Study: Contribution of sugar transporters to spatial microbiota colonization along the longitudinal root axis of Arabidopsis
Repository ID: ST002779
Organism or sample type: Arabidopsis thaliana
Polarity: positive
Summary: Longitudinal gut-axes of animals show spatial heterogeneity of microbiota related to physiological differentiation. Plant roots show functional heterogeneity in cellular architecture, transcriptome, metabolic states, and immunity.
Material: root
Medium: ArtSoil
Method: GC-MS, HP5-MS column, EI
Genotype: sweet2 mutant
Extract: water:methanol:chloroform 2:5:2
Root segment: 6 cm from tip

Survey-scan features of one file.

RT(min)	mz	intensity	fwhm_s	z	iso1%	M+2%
8.66	179.0	2.8e4	1	-	-	-
8.66	164.9	2.6e4	1	1	20	-
8.66	253.0	2.5e4	2	1	27	-
8.66	267.0	2.3e4	1	1	31	-
8.66	255.0	1.9e4	1	1	22	12
8.66	167.0	1.2e4	2	1	16	14
8.66	107.0	1.1e4	2	-	-	-
8.66	197.0	1.1e4	1	1	16	-
8.73	173.0	1.7e4	2	1	14	-
8.79	183.0	1.6e4	1	-	-	-
8.83	180.0	1.3e4	2	1	16	7
8.86	158.1	4.7e4	1	1	16	5
8.87	218.1	1.0e4	1	-	-	-
8.89	102.1	2.6e4	2	-	-	-
8.91	142.1	2.6e4	1	1	19	5
9.02	174.1	3.7e4	1	1	21	8
9.03	247.1	1.6e4	1	-	-	-
9.09	73.1	6.3e4	2	-	-	-
9.09	341.0	8.3e4	1	1	33	23
9.09	429.1	3.9e4	1	1	42	-
9.09	325.0	1.7e4	1	1	31	26
9.09	431.1	1.2e4	1	1	32	12
9.27	227.1	1.1e4	2	1	15	6
9.32	184.0	1.1e4	2	1	12	10
9.45	221.1	1.2e4	2	1	23	13
9.50	117.0	3.2e4	1	1	13	8
9.50	132.0	1.3e4	2	-	-	-
9.51	73.1	6.5e4	2	-	-	-
9.51	215.1	4.1e4	1	1	18	5
9.51	72.1	5.9e4	1	-	-	-
9.51	83.1	4.2e4	1	-	-	-
9.51	114.1	2.7e4	1	-	-	-
9.51	84.1	2.6e4	1	-	-	-
9.51	96.1	1.7e4	1	-	-	-
9.51	145.1	4.2e5	1	1	10	-
9.51	115.1	4.1e5	1	1	9	-
9.51	97.1	4.0e5	1	1	9	3
9.51	127.1	2.4e5	1	-	-	-
9.51	129.1	1.7e5	1	1	12	17
9.51	69.1	1.3e5	1	1	12	-
9.51	111.1	9.3e4	1	1	11	29
9.51	128.1	8.3e4	1	-	-	-
9.51	109.1	7.9e4	1	-	-	-
9.51	71.1	5.4e4	1	-	-	-
9.51	87.1	3.4e4	1	1	8	21
9.51	85.1	2.9e4	1	-	-	-
9.51	201.2	2.6e4	1	1	15	2
9.51	95.1	1.9e4	1	-	-	-
9.51	110.1	1.7e4	1	-	-	-
9.51	82.1	1.5e4	1	-	-	-
9.60	193.1	1.2e4	1	1	15	11
9.60	73.1	8.6e4	2	1	10	-
9.60	100.0	2.4e4	1	-	-	-
9.60	204.1	1.8e5	1	1	20	9
9.60	218.1	1.1e5	1	1	19	8
9.60	188.1	1.8e4	1	-	-	-
9.60	278.1	1.3e4	1	1	27	13
9.64	156.1	4.1e4	1	1	15	5
9.82	117.1	1.3e4	2	1	16	-
9.83	145.1	1.3e4	1	-	-	-
9.83	201.1	2.7e4	1	1	17	6
9.90	73.1	9.3e4	2	1	11	-
9.90	219.1	8.5e4	2	1	22	11
9.90	218.1	8.3e4	2	-	-	-
9.90	117.1	5.1e4	2	1	12	6
9.90	291.1	3.3e4	2	-	-	-
9.90	101.0	2.3e4	2	-	-	-
9.90	292.1	1.9e4	2	-	-	-
9.90	129.0	1.2e4	2	-	-	-
9.90	100.1	1.1e4	2	-	-	-
9.90	128.1	1.5e4	2	-	-	-
9.91	71.1	1.4e4	2	-	-	-
9.91	85.1	1.2e4	2	-	-	-
9.99	221.1	4.5e4	2	1	25	14
9.99	281.0	1.7e4	2	1	29	-
10.03	201.1	3.1e4	2	1	19	7
10.03	145.1	1.4e4	2	-	-	-
10.03	72.1	1.2e4	2	-	-	-
10.07	220.1	1.2e4	2	1	24	11
10.21	160.1	1.4e4	2	1	11	7
10.46	243.1	2.4e4	1	1	22	10
10.77	155.1	2.0e4	2	1	16	6
10.89	281.0	3.2e4	2	1	28	19
10.89	327.0	1.2e4	2	1	32	22
10.92	245.0	2.1e4	2	1	21	14
10.92	190.1	1.4e4	2	-	-	-
10.92	73.1	1.0e5	2	1	10	-
10.92	233.1	3.8e4	2	1	21	10
10.92	189.1	1.7e4	2	-	-	-
10.92	133.0	1.5e4	2	-	-	-
10.92	191.1	1.1e4	2	-	-	-
11.02	174.1	1.2e4	2	1	22	8
11.02	116.0	1.6e4	2	-	-	-
11.03	73.1	4.7e4	3	1	12	-
11.03	117.1	2.8e4	2	-	-	-
11.11	159.1	1.4e5	2	1	16	6
11.11	73.1	9.8e4	2	1	10	-
11.11	83.1	8.6e4	2	1	8	3
11.11	155.1	7.6e4	2	1	13	5
11.11	97.1	7.4e4	2	1	9	7
